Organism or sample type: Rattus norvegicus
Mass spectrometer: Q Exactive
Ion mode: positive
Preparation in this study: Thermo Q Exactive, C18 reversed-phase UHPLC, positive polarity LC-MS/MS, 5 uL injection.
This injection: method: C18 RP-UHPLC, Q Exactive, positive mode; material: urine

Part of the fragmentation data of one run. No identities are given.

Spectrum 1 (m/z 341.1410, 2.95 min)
'83.061': 117; '107.049': 304; '133.065': 321; '139.111': 70; '186.020': 387; '257.070': 83; '277.140': 256; '301.143': 85; '341.140': 999

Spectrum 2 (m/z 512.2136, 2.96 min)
'243.088': 120; '244.095': 999; '245.100': 112; '257.102': 22; '362.138': 23; '378.154': 71; '379.161': 510; '380.164': 74; '391.160': 151; '392.164': 35

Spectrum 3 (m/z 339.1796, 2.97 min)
'79.981': 36; '83.061': 73; '89.914': 38; '133.064': 86; '253.194': 48; '257.068': 142; '280.085': 55; '297.166': 223; '298.170': 73; '339.179': 999

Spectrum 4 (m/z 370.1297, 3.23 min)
'61.040': 45; '130.050': 80; '130.892': 57; '152.031': 94; '288.926': 52; '314.692': 65; '328.355': 62; '370.129': 999

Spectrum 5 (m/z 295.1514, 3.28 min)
'69.070': 60; '83.022': 75; '83.061': 101; '107.086': 60; '163.075': 53; '237.148': 65; '260.129': 60; '277.143': 66; '278.139': 79; '295.151': 999

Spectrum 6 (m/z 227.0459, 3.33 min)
'84.960': 590; '98.986': 230; '144.992': 647; '151.075': 202; '163.003': 999; '163.940': 389; '181.951': 208; '182.096': 204; '186.019': 999; '186.956': 582

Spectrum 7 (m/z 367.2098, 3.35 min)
'61.040': 42; '83.060': 89; '255.290': 50; '367.209': 999

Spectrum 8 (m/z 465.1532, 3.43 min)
'83.060': 39; '105.034': 768; '106.037': 51; '233.058': 85; '240.065': 999; '241.069': 80; '272.092': 345; '273.096': 60; '421.174': 162; '422.177': 51

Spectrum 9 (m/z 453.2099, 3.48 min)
'173.968': 313; '191.978': 226; '199.021': 71; '214.993': 245; '277.177': 999; '278.180': 175; '284.076': 327; '288.005': 49; '325.103': 98; '453.210': 198

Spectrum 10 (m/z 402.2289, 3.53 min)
'239.144': 50; '255.174': 49; '261.164': 102; '279.174': 190; '280.179': 52; '297.184': 244; '315.195': 370; '316.198': 102; '361.201': 999; '362.203': 264

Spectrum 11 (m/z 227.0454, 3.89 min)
'84.960': 505; '98.987': 211; '116.997': 135; '125.986': 137; '144.992': 492; '163.003': 765; '163.940': 241; '181.951': 140; '186.019': 999; '186.956': 445

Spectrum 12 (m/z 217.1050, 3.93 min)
'61.040': 38; '83.086': 41; '135.003': 146; '158.002': 39; '158.154': 201; '174.954': 36; '176.013': 45; '177.009': 40; '184.081': 52; '217.105': 999

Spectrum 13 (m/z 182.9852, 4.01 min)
'61.040': 999; '72.081': 24; '100.076': 47; '110.024': 59; '119.029': 52; '121.040': 68; '141.983': 74; '142.045': 75; '143.034': 22; '181.051': 28

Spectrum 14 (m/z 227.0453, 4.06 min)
'84.960': 508; '98.987': 197; '116.997': 140; '125.986': 150; '128.951': 132; '144.992': 501; '163.003': 681; '163.940': 177; '186.019': 999; '186.956': 267

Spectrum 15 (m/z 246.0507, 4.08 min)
'83.061': 127; '84.960': 223; '98.987': 128; '124.087': 603; '144.992': 585; '163.003': 757; '177.967': 210; '186.019': 999; '205.025': 134; '218.994': 117

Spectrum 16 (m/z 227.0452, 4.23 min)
'84.960': 409; '98.987': 158; '125.986': 130; '144.992': 400; '163.003': 648; '163.940': 159; '169.978': 112; '184.985': 107; '186.019': 999; '186.956': 249

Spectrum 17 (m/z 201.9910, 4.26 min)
'57.070': 24; '61.040': 999; '76.040': 33; '81.044': 26; '83.022': 31; '83.061': 366; '84.064': 27; '146.899': 27; '156.138': 32; '162.055': 108

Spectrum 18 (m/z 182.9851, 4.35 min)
'61.040': 999; '98.024': 62; '110.024': 33; '118.967': 69; '121.015': 26; '121.040': 90; '140.041': 27; '141.983': 116; '142.045': 102; '181.052': 47

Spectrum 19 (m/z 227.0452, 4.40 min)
'84.960': 426; '98.987': 146; '125.986': 145; '144.992': 425; '163.003': 582; '163.941': 99; '169.977': 103; '186.019': 999; '186.956': 206; '227.045': 106

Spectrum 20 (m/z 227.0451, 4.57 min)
'84.960': 465; '98.987': 161; '125.986': 134; '144.992': 387; '163.003': 662; '184.985': 160; '186.019': 999; '186.956': 185; '186.981': 124; '227.045': 123

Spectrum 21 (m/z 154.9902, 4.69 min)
'56.050': 95; '102.025': 58; '112.018': 50; '113.017': 204; '114.017': 88; '114.029': 56; '114.066': 815; '114.091': 999; '115.070': 41; '115.095': 75

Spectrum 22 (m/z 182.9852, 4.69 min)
'61.040': 999; '110.024': 84; '118.967': 139; '119.029': 46; '120.016': 58; '139.988': 37; '141.983': 291; '142.045': 177; '143.034': 41; '181.052': 46

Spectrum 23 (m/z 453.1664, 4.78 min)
'53.975': 60; '99.038': 64; '102.046': 63; '265.823': 71; '294.897': 70; '334.124': 75; '354.186': 90; '371.162': 465; '453.166': 999

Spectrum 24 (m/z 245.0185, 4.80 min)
'84.960': 270; '98.987': 83; '136.985': 272; '144.992': 557; '160.002': 396; '163.003': 641; '180.975': 336; '186.018': 999; '203.991': 964; '245.018': 109

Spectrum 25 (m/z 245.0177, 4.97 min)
'136.986': 417; '144.992': 88; '160.002': 488; '162.965': 159; '163.003': 195; '180.975': 455; '186.019': 359; '199.012': 180; '203.991': 999; '245.018': 259

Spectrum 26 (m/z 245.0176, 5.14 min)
'114.980': 56; '132.991': 148; '136.985': 286; '160.002': 317; '162.907': 270; '162.965': 60; '180.976': 252; '199.013': 97; '203.991': 999; '245.017': 222

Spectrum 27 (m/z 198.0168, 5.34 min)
'74.097': 110; '102.092': 48; '114.980': 47; '115.050': 25; '115.964': 668; '132.990': 83; '133.974': 126; '156.991': 999; '157.994': 41; '158.154': 891

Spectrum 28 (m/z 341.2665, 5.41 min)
'91.926': 87; '117.987': 49; '127.143': 57; '137.112': 48; '242.288': 50; '283.265': 72; '341.267': 999

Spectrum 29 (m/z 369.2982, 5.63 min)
'93.316': 58; '97.980': 50; '106.767': 55; '311.294': 691; '369.297': 999
